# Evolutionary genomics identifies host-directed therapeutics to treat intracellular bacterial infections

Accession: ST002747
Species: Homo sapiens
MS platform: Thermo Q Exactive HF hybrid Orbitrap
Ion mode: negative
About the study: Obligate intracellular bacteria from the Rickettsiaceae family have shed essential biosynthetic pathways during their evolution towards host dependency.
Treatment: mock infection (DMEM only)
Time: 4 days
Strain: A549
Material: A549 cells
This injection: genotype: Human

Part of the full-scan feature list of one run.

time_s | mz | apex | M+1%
569 | 369.0581 | 2.9e5 | -
569 | 359.0498 | 1.6e5 | -
569 | 219.1098 | 1.1e5 | -
569 | 174.1014 | 1.0e5 | -
570 | 171.0411 | 8.0e5 | 6
570 | 131.0825 | 6.4e5 | 5
570 | 287.0286 | 5.6e5 | -
570 | 189.0516 | 5.0e5 | -
570 | 261.0728 | 3.0e5 | -
571 | 96.9527 | 5.8e5 | -
571 | 91.0195 | 2.7e5 | -
571 | 237.8975 | 2.2e5 | -
571 | 260.0888 | 1.5e5 | -
571 | 218.0782 | 1.7e5 | -
571 | 96.9754 | 9.8e4 | -
572 | 242.1510 | 3.5e5 | 18
572 | 432.5767 | 2.3e5 | 31
572 | 670.0582 | 1.4e5 | -
572 | 63.5654 | 9.8e4 | -
572 | 436.9658 | 3.1e5 | -
572 | 454.9766 | 2.2e5 | -
573 | 338.9887 | 1.2e6 | 7
573 | 282.9625 | 7.4e5 | -
573 | 427.0049 | 3.4e5 | -
573 | 501.0421 | 1.1e5 | -
573 | 380.9396 | 9.9e4 | -
573 | 90.9882 | 2.5e5 | -
573 | 96.9883 | 2.3e5 | -
573 | 403.5557 | 2.2e5 | -
574 | 96.9865 | 4.1e5 | -
574 | 515.0570 | 1.0e5 | -
574 | 133.0142 | 1.3e6 | 5
574 | 272.0541 | 5.7e5 | -
574 | 211.0835 | 2.0e5 | -
574 | 445.1512 | 1.9e5 | -
574 | 291.0284 | 1.2e5 | -
574 | 456.1045 | 1.1e5 | -
574 | 322.0445 | 1.0e6 | 9
574 | 68.2599 | 2.8e5 | -
574 | 468.9918 | 2.7e5 | -
